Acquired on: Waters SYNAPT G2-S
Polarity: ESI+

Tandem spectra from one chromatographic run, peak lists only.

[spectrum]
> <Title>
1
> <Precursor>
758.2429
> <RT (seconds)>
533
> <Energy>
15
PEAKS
147.0580,21
207.0250,11
221.0784,32
267.0009,9
281.0484,100
282.0490,35
283.0468,25
326.9634,14
327.9649,9
341.0168,45
342.0226,10
343.0188,9
355.0686,12
415.0357,23
429.0871,10
429.0962,14
503.1095,18
758.2437,28

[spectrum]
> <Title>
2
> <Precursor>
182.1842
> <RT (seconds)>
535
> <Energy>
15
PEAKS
66.0269,69
82.0573,74
83.0775,43
110.0546,60
143.0046,60
157.0653,100

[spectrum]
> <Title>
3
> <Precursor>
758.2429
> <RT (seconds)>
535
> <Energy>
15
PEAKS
73.0377,11
147.0592,28
150.0417,9
207.0279,18
221.0788,22
222.0799,13
266.9935,9
281.0479,100
282.0470,45
341.0166,72
342.0109,10
355.0703,25
356.0694,15
415.0386,33
417.0346,10
429.0892,19
503.1177,42
758.2422,42

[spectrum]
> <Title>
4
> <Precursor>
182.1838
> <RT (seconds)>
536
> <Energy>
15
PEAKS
77.0526,26
83.0788,39
95.0545,86
100.1021,29
137.0971,29
149.0633,45
152.0537,26
168.0676,69
182.1840,100

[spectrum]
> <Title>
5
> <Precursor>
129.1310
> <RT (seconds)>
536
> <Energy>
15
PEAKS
72.1886,38
103.5457,42
112.1044,100
129.1314,35

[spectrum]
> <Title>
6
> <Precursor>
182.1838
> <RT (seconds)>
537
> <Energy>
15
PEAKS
92.0426,31
100.1042,63
101.0319,48
106.0589,34
114.1216,35
121.0723,100
137.0614,27
137.0674,53
137.0954,18
137.1015,17
146.0617,77
150.0282,28
157.0567,34
165.1337,28
182.1806,42
182.1847,52

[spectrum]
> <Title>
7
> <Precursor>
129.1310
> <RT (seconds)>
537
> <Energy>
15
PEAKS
84.0719,25
88.8144,10
112.1058,100
113.1059,12
113.6668,10

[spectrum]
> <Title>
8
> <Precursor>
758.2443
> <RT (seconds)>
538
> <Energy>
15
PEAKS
73.0393,9
147.0596,19
221.0789,31
266.9964,11
281.0483,100
282.0453,8
282.0518,9
283.0465,13
326.9636,11
341.0172,35
342.0192,8
355.0709,19
356.0741,11
415.0342,13
429.0911,14
503.1098,15
504.1136,16
758.2432,14

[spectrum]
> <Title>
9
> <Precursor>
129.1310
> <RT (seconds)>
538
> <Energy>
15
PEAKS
84.0719,100
112.1025,16
113.1082,32

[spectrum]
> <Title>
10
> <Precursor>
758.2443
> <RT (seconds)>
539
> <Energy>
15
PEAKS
147.0582,11
207.0276,12
221.0799,23
266.9955,8
281.0486,100
282.0477,33
283.0485,10
324.9890,9
326.9653,31
341.0191,32
342.0185,20
343.0186,9
355.0715,18
356.0740,9
416.0417,8
429.0913,13
503.1184,12
758.2398,31

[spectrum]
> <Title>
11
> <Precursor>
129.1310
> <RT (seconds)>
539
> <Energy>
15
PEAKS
112.0992,100

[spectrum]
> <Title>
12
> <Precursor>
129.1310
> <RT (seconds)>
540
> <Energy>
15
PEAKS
73.0139,19
84.0715,38
110.0873,21
112.1048,100

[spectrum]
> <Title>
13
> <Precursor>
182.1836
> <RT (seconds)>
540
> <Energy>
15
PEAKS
71.0505,10
84.0488,23
95.0518,27
96.0717,15
106.0562,36
119.9447,27
134.0724,10
137.0728,17
138.0174,16
138.0508,26
148.0950,26
149.0255,26
168.0605,12
168.0725,15
182.1834,100

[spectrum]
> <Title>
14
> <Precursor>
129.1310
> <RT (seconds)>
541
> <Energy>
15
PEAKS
84.0719,22
85.0769,22
112.1049,100

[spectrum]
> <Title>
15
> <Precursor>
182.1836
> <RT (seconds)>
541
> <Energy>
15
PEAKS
82.0580,94
106.0564,28
110.0182,28
136.0483,52
137.1027,100
152.0559,23
154.1116,28
155.0981,40
182.1840,92

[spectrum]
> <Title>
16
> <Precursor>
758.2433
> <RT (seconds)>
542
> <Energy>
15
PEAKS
147.0580,25
149.0378,15
207.0288,29
221.0800,30
266.9952,19
281.0486,100
282.0502,31
283.0459,8
326.9634,18
341.0116,10
341.0187,26
342.0139,13
355.0675,18
415.0398,24
429.0923,16
503.1105,14
504.1155,11
758.2451,58

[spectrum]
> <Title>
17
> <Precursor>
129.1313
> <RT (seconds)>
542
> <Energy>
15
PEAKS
84.0749,64
108.9140,77
112.1022,73
118.0520,100

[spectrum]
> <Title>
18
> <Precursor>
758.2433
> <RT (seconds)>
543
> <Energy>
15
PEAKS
147.0561,10
147.0617,12
207.0260,20
221.0792,29
281.0482,100
282.0508,17
283.0454,12
326.9657,12
327.9617,9
341.0163,42
342.0153,14
355.0708,15
415.0434,9
429.0937,21
431.0891,14
504.1130,9
758.2322,13
758.2465,17

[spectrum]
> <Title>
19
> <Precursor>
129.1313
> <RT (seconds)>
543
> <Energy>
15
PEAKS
112.1034,100
112.3714,18
113.1105,21

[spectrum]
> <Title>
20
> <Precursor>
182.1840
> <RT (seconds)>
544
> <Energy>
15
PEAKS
88.0315,45
92.9895,52
95.0191,29
96.0604,47
106.0575,70
107.0796,36
165.0859,56
182.1856,100

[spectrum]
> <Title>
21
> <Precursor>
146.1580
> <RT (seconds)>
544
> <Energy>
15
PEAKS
72.0726,100
84.0719,68
84.0758,53
112.1049,79
144.0729,63

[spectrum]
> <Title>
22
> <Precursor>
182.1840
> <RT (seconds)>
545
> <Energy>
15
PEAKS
67.0509,32
100.1042,29
106.0579,27
137.0946,36
137.1005,24
139.9794,22
166.0056,46
182.1844,100

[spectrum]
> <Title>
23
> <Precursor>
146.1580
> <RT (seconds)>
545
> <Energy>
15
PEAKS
73.0766,100
87.7988,44
112.1043,47
129.0573,100

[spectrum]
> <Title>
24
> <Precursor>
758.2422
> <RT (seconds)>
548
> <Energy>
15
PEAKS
147.0575,14
221.0780,25
266.9948,10
281.0481,100
282.0438,13
282.0558,12
283.0459,9
326.9639,15
341.0174,26
355.0694,12
356.0658,7
415.0410,20
429.0953,16
503.1091,10
503.1192,10
504.1161,8
505.1117,7
758.2419,37

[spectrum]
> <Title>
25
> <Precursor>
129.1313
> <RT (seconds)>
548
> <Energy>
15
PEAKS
84.0719,68
112.1060,100
113.1062,32

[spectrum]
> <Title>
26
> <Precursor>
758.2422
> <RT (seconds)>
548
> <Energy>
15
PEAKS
147.0574,19
207.0244,19
221.0755,25
221.0805,23
266.9951,19
281.0473,100
282.0468,26
283.0477,12
326.9627,24
327.9627,16
341.0162,39
342.0165,31
355.0681,33
415.0393,12
429.0911,30
503.1121,26
758.2344,12
758.2495,44

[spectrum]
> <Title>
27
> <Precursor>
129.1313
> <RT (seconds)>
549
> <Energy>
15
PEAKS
84.0732,36
112.1063,100

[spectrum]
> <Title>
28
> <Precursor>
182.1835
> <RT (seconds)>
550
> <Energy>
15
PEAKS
71.0787,19
94.0576,29
97.0687,28
100.1043,44
138.1049,37
152.0534,31
182.1826,100

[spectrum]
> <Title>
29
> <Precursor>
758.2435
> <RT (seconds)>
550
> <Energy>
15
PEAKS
147.0575,40
207.0280,17
221.0789,42
266.9925,22
281.0471,100
282.0481,43
326.9643,21
327.9641,9
341.0169,52
342.0206,10
355.0692,18
356.0688,13
415.0335,11
415.0409,34
429.0887,18
430.0916,17
503.1137,29
758.2451,59

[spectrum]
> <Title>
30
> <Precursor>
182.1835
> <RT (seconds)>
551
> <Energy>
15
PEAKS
94.0583,10
106.0575,16
109.0659,11
116.0438,18
123.0746,11
128.0536,17
134.9878,12
148.9928,23
154.0417,10
154.0791,9
170.1042,21
182.1826,100

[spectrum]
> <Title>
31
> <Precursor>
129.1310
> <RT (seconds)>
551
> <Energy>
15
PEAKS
84.0738,98
112.1018,59
112.1063,100

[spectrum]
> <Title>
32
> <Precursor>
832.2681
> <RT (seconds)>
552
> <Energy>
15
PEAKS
73.0389,10
147.0589,10
221.0790,45
222.0827,9
266.9931,24
281.0438,27
281.0496,33
282.0453,9
283.0475,9
341.0191,37
355.0692,100
356.0666,27
356.0750,18
357.0682,19
357.0763,13
415.0333,10
504.1113,9
832.2692,33

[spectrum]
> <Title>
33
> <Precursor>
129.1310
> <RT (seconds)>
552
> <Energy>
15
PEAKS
85.0769,47
110.0915,100
112.1025,71
129.1342,50

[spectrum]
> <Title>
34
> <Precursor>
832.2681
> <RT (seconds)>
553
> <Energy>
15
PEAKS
147.0586,21
164.0008,8
207.0278,10
221.0807,22
222.0771,7
228.2499,12
266.9965,27
281.0472,40
281.0539,18
282.0508,25
283.0430,14
341.0192,31
355.0720,100
356.0705,34
357.0686,11
429.0914,21
503.1186,10
832.2664,30

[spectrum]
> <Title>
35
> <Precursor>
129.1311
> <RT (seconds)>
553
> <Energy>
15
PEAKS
79.7657,46
84.0739,100
112.1040,46

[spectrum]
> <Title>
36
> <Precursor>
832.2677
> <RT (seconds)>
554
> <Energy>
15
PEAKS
73.0404,9
147.0592,16
207.0279,14
221.0797,47
266.9923,6
281.0488,68
282.0483,8
283.0491,5
341.0176,14
342.0181,7
355.0693,100
356.0705,31
357.0714,14
400.9894,7
415.0427,6
416.0395,11
832.2563,15
832.2754,15

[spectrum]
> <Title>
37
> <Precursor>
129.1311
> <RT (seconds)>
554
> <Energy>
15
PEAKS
84.0752,93
111.8726,35
112.1022,100

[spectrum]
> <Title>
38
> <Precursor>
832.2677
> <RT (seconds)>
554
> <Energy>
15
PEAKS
207.0273,17
221.0778,31
248.9864,7
266.9944,28
267.0009,10
267.9924,7
281.0474,59
282.0452,20
283.0431,10
326.9664,7
341.0154,30
355.0708,100
356.0661,25
356.0737,9
357.0641,35
357.0753,14
430.0929,7
832.2682,67

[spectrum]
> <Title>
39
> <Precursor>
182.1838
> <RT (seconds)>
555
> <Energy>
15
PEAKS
110.0644,26
123.0112,62
123.0504,100
123.0844,21
167.0521,24
167.1097,29
182.1842,100

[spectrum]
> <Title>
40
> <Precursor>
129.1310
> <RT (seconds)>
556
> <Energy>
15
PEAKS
68.0407,40
84.0700,56
90.0483,52
112.1040,87
112.1085,100
113.1078,47
119.0538,71

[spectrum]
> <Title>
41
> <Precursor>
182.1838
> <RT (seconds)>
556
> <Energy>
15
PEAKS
83.0773,23
100.1042,100
106.0567,26
117.0493,39
137.0903,21
137.0998,27
137.9574,16
148.0666,33
149.0271,66
161.9350,36
165.0633,34
167.0577,45
182.1856,84

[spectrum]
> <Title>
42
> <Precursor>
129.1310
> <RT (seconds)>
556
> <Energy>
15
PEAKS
72.0734,13
73.6019,20
96.9832,32
112.1051,100

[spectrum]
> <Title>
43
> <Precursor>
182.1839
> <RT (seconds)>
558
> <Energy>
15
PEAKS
79.0468,26
88.0645,31
97.8882,29
121.0202,24
122.0753,48
141.0523,42
155.0644,47
165.0664,31
168.0570,56
182.1831,100

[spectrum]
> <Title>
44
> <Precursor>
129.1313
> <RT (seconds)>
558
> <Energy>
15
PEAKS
115.0490,76
117.0500,81
129.1317,100

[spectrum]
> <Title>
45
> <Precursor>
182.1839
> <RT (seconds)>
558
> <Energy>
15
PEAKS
79.0471,65
96.0359,89
123.0819,48
165.1583,41
182.1825,100

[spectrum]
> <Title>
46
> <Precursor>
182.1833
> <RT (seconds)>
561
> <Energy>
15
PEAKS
80.0814,24
96.0725,63
109.0669,29
140.8888,32
142.0261,29
146.0585,59
153.1066,51
182.1845,100

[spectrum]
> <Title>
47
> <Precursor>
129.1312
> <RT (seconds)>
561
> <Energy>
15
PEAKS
84.0731,100
112.1033,88
117.7955,44
117.9549,40

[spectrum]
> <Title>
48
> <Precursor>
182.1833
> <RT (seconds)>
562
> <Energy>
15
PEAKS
78.0238,15
92.0430,40
98.9515,14
106.9552,31
109.0654,36
138.1227,100
153.1080,32
182.1836,59

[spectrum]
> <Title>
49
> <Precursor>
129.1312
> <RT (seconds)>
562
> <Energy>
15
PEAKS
84.0734,42
90.2705,17
112.1036,100
112.3378,14

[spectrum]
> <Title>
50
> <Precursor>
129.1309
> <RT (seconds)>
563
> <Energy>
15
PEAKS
61.0123,27
92.0419,100
112.1062,49

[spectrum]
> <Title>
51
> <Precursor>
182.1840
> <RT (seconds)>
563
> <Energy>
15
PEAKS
100.1062,24
130.1164,38
131.0688,32
139.0670,15
145.0111,17
168.0399,31
168.0441,24
170.0911,15
182.1830,100

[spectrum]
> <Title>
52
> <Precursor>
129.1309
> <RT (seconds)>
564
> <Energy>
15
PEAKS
112.1020,30
112.1060,100

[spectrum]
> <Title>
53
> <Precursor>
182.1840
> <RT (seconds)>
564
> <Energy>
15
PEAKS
92.0505,88
103.0471,51
122.9734,28
126.0412,33
150.0319,32
152.0996,39
157.0669,32
182.1873,100

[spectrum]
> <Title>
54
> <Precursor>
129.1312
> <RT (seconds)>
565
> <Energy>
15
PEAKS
65.1076,33
84.0735,37
112.1037,100
113.4451,31
116.1726,65
116.2013,88

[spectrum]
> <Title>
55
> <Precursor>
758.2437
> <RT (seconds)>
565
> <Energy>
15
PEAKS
147.0560,15
149.0394,9
207.0276,16
221.0785,32
266.9942,21
281.0476,100
282.0507,19
283.0429,18
324.9889,8
326.9644,13
341.0184,51
355.0708,20
415.0376,18
416.0369,11
429.0933,23
503.1176,13
504.1145,13
758.2435,41

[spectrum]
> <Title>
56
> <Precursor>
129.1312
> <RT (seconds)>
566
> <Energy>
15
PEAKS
112.1016,100
122.0057,54
129.1302,46

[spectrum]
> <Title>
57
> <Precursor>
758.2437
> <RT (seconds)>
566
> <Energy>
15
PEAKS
73.0403,7
147.0590,13
207.0295,13
208.0272,6
221.0792,40
281.0491,100
282.0486,34
326.9674,18
341.0168,48
342.0180,12
355.0706,22
415.0371,17
429.0957,17
430.0946,9
503.1175,23
504.1216,8
694.3676,7
758.2383,33

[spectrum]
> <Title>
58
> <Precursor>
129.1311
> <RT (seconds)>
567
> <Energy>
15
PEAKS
84.0729,75
112.1044,100
114.0819,52

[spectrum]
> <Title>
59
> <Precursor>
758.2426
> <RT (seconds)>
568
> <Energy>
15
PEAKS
147.0585,33
207.0258,28
221.0804,18
266.9926,15
281.0483,100
282.0487,28
283.0435,11
341.0143,34
341.0207,19
342.0161,10
355.0665,12
415.0381,14
429.0903,16
430.0898,19
431.0890,11
503.1118,21
504.1130,18
758.2426,22

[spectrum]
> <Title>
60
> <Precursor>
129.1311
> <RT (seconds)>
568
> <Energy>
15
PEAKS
84.0718,34
112.0923,30
112.1061,100
